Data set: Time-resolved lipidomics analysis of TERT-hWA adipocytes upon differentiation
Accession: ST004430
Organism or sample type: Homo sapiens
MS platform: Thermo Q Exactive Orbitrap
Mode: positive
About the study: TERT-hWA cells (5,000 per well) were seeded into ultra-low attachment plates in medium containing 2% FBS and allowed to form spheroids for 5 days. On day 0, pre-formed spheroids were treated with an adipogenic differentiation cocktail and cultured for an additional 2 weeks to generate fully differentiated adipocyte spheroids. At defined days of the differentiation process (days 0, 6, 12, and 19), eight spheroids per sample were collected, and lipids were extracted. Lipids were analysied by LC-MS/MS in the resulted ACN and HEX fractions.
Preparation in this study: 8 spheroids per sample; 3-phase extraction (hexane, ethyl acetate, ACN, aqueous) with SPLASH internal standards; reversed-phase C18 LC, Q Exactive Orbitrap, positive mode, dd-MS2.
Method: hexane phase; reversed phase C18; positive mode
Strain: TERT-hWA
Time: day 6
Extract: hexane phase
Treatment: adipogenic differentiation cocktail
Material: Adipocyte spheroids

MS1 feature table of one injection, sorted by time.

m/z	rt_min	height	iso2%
278.8937	2.21	6.6e4	-
362.2539	2.21	5.9e4	-
338.2325	2.21	4.9e4	-
466.3747	2.21	4.8e4	-
346.8805	2.21	4.4e4	-
362.8661	2.21	4.1e4	-
283.1907	2.21	3.2e4	-
298.2744	2.21	2.6e4	-
436.7977	2.21	2.2e4	-
261.2216	2.21	2.1e4	-
273.1389	2.21	1.7e4	-
371.3163	2.21	1.7e4	-
394.3169	2.25	2.5e5	-
368.2799	2.25	2.0e5	-
261.2427	2.25	1.6e5	-
348.2383	2.25	1.4e5	-
376.2698	2.25	1.4e5	-
329.2112	2.25	1.3e5	-
374.2694	2.25	1.3e5	-
340.2486	2.25	1.3e5	-
422.3482	2.25	1.2e5	-
278.2693	2.25	9.4e4	-
432.1965	2.25	7.3e4	-
434.1704	2.25	6.9e4	-
267.1599	2.25	5.7e4	-
350.8225	2.25	5.0e4	-
389.1123	2.25	4.6e4	-
283.2258	2.25	3.5e4	-
516.3540	2.25	2.5e4	-
283.8903	2.25	1.7e4	-
253.2162	2.30	4.2e4	-
481.3572	2.30	2.2e4	-
453.3416	2.30	2.1e4	-
337.2349	2.30	2.0e4	-
350.2178	2.30	1.8e4	-
378.3218	2.34	1.3e5	-
350.2906	2.34	7.6e4	-
497.4248	2.34	5.5e4	-
420.2602	2.34	5.4e4	-
672.4900	2.34	4.6e4	-
279.1955	2.34	4.2e4	-
414.8686	2.34	3.5e4	-
498.4007	2.34	3.0e4	-
296.8629	2.34	2.4e4	-
355.2457	2.34	2.3e4	-
258.2430	2.34	2.1e4	-
267.2321	2.34	2.1e4	-
488.7986	2.38	2.8e4	-
300.2781	2.38	2.6e4	-
454.3747	2.38	2.3e4	-
294.1703	2.38	2.2e4	-
324.2373	2.38	1.9e4	-
530.4057	2.43	1.2e5	-
429.3192	2.43	9.7e4	-
453.3985	2.43	9.2e4	-
323.2217	2.43	7.6e4	-
628.4634	2.43	7.2e4	-
318.2641	2.43	5.5e4	-
507.3303	2.43	4.5e4	-
407.3368	2.43	4.2e4	-
368.8099	2.43	2.5e4	-
367.2481	2.43	2.1e4	-
379.3616	2.43	1.9e4	-
454.3281	2.43	1.9e4	-
358.7810	2.43	1.8e4	-
584.4378	2.47	1.1e5	-
287.2220	2.47	1.1e5	-
378.2854	2.47	9.8e4	-
463.3033	2.47	6.1e4	-
307.1906	2.47	4.9e4	-
293.2478	2.47	2.8e4	-
460.7838	2.47	2.7e4	-
273.2247	2.47	2.6e4	-
259.1522	2.47	2.0e4	-
269.1750	2.47	2.0e4	-
305.2688	2.52	9.7e4	-
385.2927	2.52	5.3e4	-
374.8397	2.52	3.6e4	-
318.1663	2.52	3.2e4	-
285.0640	2.52	3.0e4	-
340.2486	2.56	2.6e5	-
540.4116	2.56	1.6e5	-
397.2951	2.56	1.5e5	-
419.2773	2.56	9.7e4	-
309.2044	2.56	6.9e4	-
305.2113	2.56	6.3e4	-
368.3163	2.56	3.9e4	-
378.8387	2.56	2.4e4	-
282.2280	2.56	1.7e4	-
308.2222	2.61	1.4e5	-
480.3538	2.61	7.7e4	-
341.2665	2.61	7.4e4	-
265.1803	2.61	5.8e4	-
311.2214	2.61	5.7e4	-
334.2953	2.61	5.5e4	-
362.8535	2.61	4.9e4	-
306.2642	2.61	4.8e4	-
291.2321	2.61	4.3e4	-
420.8119	2.61	3.3e4	-
348.2748	2.61	2.6e4	-
317.8858	2.61	2.0e4	-
496.3852	2.65	2.1e5	-
375.2509	2.65	9.8e4	-
732.5479	2.65	7.4e4	-
289.2376	2.65	5.1e4	-
353.2680	2.65	5.1e4	-
310.8512	2.65	2.6e4	-
746.5629	2.65	2.2e4	-
528.7715	2.65	2.1e4	-
324.2750	2.65	2.0e4	-
513.3886	2.65	1.7e4	-
354.3006	2.69	2.1e5	-
331.2245	2.69	1.9e5	-
326.2693	2.69	1.8e5	-
688.5216	2.69	1.0e5	-
444.3236	2.69	8.8e4	-
352.2486	2.69	4.5e4	-
285.2428	2.69	4.0e4	-
474.7723	2.69	2.7e4	-
335.2794	2.69	2.3e4	-
307.2252	2.69	1.8e4	-
644.4955	2.74	1.4e5	-
486.3436	2.74	6.1e4	-
269.0747	2.74	3.6e4	-
311.2949	2.74	3.5e4	-
302.2694	2.74	2.2e4	-
284.2072	2.74	2.0e4	-
288.2537	2.74	1.8e4	-
452.3587	2.78	2.5e5	-
414.1836	2.78	2.3e5	-
342.3007	2.78	6.3e4	-
516.3905	2.78	5.3e4	-
482.3705	2.78	4.1e4	-
348.2902	2.78	2.5e4	-
323.1904	2.78	2.0e4	-
309.2838	2.78	2.0e4	-
600.4692	2.83	2.1e5	-
472.3644	2.83	5.6e4	-
448.4156	2.83	3.7e4	-
504.7850	2.83	1.8e4	-
266.8499	2.83	1.7e4	-
442.3174	2.87	7.1e4	-
438.3441	2.87	4.5e4	-
283.1907	2.87	3.4e4	-
305.2463	2.87	2.5e4	-
458.7870	2.87	2.2e4	-
264.8527	2.87	1.9e4	-
396.7555	2.87	1.8e4	-
436.3641	2.91	5.3e4	-
428.3378	2.91	4.8e4	-
378.3006	2.91	3.8e4	-
470.3498	2.91	2.0e4	-
388.2708	2.96	1.3e5	-
321.2425	2.96	7.9e4	-
412.3427	2.96	7.0e4	-
384.3114	2.96	6.0e4	-
294.2280	2.96	1.8e4	-
387.1554	2.96	1.7e4	-
398.2908	3.00	8.4e4	-
648.4692	3.00	8.2e4	-
510.4009	3.00	6.1e4	-
426.3225	3.00	3.7e4	-
394.2596	3.00	2.0e4	-
350.2909	3.00	1.9e4	-
313.2365	3.00	1.7e4	-
544.3856	3.05	6.5e4	-
571.4618	3.05	6.2e4	-
330.0089	3.05	2.5e4	-
604.4429	3.09	1.8e5	-
430.3171	3.09	1.6e5	-
323.2219	3.09	1.2e5	-
386.2908	3.09	9.4e4	-
392.3374	3.09	8.8e4	-
416.3016	3.09	3.7e4	-
344.3163	3.09	2.8e4	-
629.3704	3.09	2.0e4	-
280.2485	3.09	2.0e4	-
306.2431	3.14	1.3e5	-
295.9570	3.14	2.5e4	-
400.1680	3.14	1.9e4	-
544.7572	3.14	1.9e4	-
500.3593	3.18	7.4e4	-
466.3749	3.18	7.1e4	-
303.2320	3.18	3.8e4	-
294.1919	3.18	2.5e4	-
375.0670	3.18	2.3e4	-
251.1283	3.18	2.2e4	-
362.2172	3.18	2.0e4	-
508.1896	3.22	1.4e5	30
289.2529	3.22	1.3e5	-
363.3109	3.22	1.2e5	-
480.1581	3.22	9.5e4	-
530.3694	3.22	7.5e4	-
314.2328	3.22	1.7e4	-
320.2800	3.27	1.4e5	-
348.3112	3.27	9.6e4	-
336.2904	3.27	8.2e4	-
313.2141	3.27	8.0e4	-
463.1316	3.27	7.4e4	-
273.2214	3.27	4.9e4	-
